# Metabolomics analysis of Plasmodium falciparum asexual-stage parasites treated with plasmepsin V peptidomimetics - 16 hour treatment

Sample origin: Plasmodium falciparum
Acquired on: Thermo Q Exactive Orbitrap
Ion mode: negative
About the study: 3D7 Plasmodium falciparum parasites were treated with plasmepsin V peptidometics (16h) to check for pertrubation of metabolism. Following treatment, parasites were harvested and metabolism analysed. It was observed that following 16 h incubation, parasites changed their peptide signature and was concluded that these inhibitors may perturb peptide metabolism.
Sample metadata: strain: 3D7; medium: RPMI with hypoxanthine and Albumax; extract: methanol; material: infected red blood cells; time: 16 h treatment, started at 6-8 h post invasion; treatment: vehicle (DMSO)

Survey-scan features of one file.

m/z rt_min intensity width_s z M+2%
208.011 14.28 5.2e4 9 - -
381.989 14.30 1.6e5 13 - -
287.077 14.30 9.5e4 9 - -
267.974 14.31 2.5e5 9 - -
223.985 14.31 1.8e5 10 - -
305.930 14.31 1.4e5 9 - -
298.115 14.31 1.0e5 9 - -
315.072 14.31 8.9e4 11 - -
186.029 14.31 8.7e4 12 - -
313.129 14.31 8.1e4 10 - -
310.794 14.31 6.6e4 9 - -
174.018 14.31 6.4e4 9 - -
323.088 14.31 5.7e4 9 - -
358.136 14.31 5.7e4 8 - -
225.062 14.31 4.9e4 17 - -
289.956 14.31 4.8e4 7 - -
367.931 14.33 1.3e5 9 - -
247.985 14.33 7.1e4 13 - -
329.975 14.33 6.5e4 10 - -
467.887 14.33 6.2e4 8 - -
405.888 14.33 5.9e4 8 - -
130.088 14.33 5.9e4 22 - -
122.985 14.33 5.1e4 11 - -
275.066 14.33 4.7e4 6 - -
429.932 14.33 4.6e4 8 - -
311.077 14.33 4.5e4 8 - -
192.018 14.35 2.5e5 17 - -
218.007 14.35 1.2e5 10 - -
353.027 14.35 7.4e4 10 - -
362.103 14.35 6.6e4 12 - -
155.060 14.35 5.5e4 23 - -
125.900 14.36 1.3e5 119 - -
142.917 14.36 8.6e4 18 - -
282.015 14.36 7.9e4 11 - -
196.926 14.36 6.8e4 12 - -
254.019 14.36 6.2e4 11 - -
152.012 14.36 4.6e4 15 - -
144.976 14.38 8.7e4 30 - -
570.388 14.38 8.2e4 10 1 -
381.970 14.38 5.5e4 9 - -
261.073 14.39 1.1e5 14 - -
468.130 14.39 6.3e4 15 - -
329.931 14.39 5.5e4 11 - -
181.072 14.41 6.5e4 13 - -
543.807 14.41 5.0e4 13 - -
154.087 14.41 4.7e4 16 - -
123.902 14.42 2.0e5 162 - -
358.800 14.42 8.4e4 11 - -
140.919 14.42 8.3e4 15 - -
420.800 14.42 6.8e4 11 - -
367.068 14.42 4.9e4 8 - -
305.088 14.42 4.9e4 10 - -
638.686 14.42 4.8e4 6 - -
100.986 14.44 1.5e5 61 - -
304.115 14.44 1.4e5 15 1 -
246.062 14.46 9.2e4 16 - -
757.427 14.47 8.3e4 18 - -
110.985 14.49 1.6e5 15 - -
759.425 14.49 7.9e4 20 - -
129.020 14.49 5.7e4 15 - -
361.906 14.49 5.5e4 16 - -
169.098 14.49 5.3e4 29 - -
606.398 14.49 4.8e4 13 - -
659.740 14.50 8.1e4 22 - -
561.782 14.50 6.5e4 17 - -
844.751 14.50 5.8e4 8 - -
227.202 14.50 5.4e4 11 - -
602.309 14.50 4.9e4 4 - -
185.112 14.50 4.6e4 25 - -
377.880 14.52 1.7e5 20 - -
521.827 14.52 1.4e5 20 - -
515.793 14.52 6.9e4 19 - -
405.896 14.52 6.0e4 14 - -
600.847 14.52 4.6e4 12 - -
506.923 14.54 2.3e5 13 1 -
305.941 14.54 1.5e5 15 - -
621.785 14.54 8.7e4 19 - -
682.794 14.54 8.0e4 5 - -
390.993 14.54 7.1e4 10 - -
379.879 14.54 6.8e4 13 - -
285.050 14.54 4.5e4 11 - -
554.020 14.55 1.6e5 10 1 24
228.081 14.55 1.5e5 16 - -
644.837 14.55 1.4e5 11 1 53
125.018 14.55 1.3e5 15 - -
516.064 14.55 9.3e4 11 - -
606.880 14.55 6.3e4 10 - -
721.741 14.55 6.2e4 11 - -
776.987 14.55 5.8e4 7 - -
339.072 14.55 5.6e4 12 - -
171.139 14.55 4.9e4 25 - -
459.826 14.57 2.8e5 18 1 36
168.028 14.57 2.5e5 16 - -
321.131 14.57 2.0e5 14 1 -
591.976 14.57 1.4e5 10 - -
462.933 14.57 8.0e4 10 - -
729.889 14.57 8.0e4 8 - -
285.956 14.57 7.0e4 15 - -
599.737 14.57 5.6e4 4 - -
739.031 14.57 5.3e4 6 - -
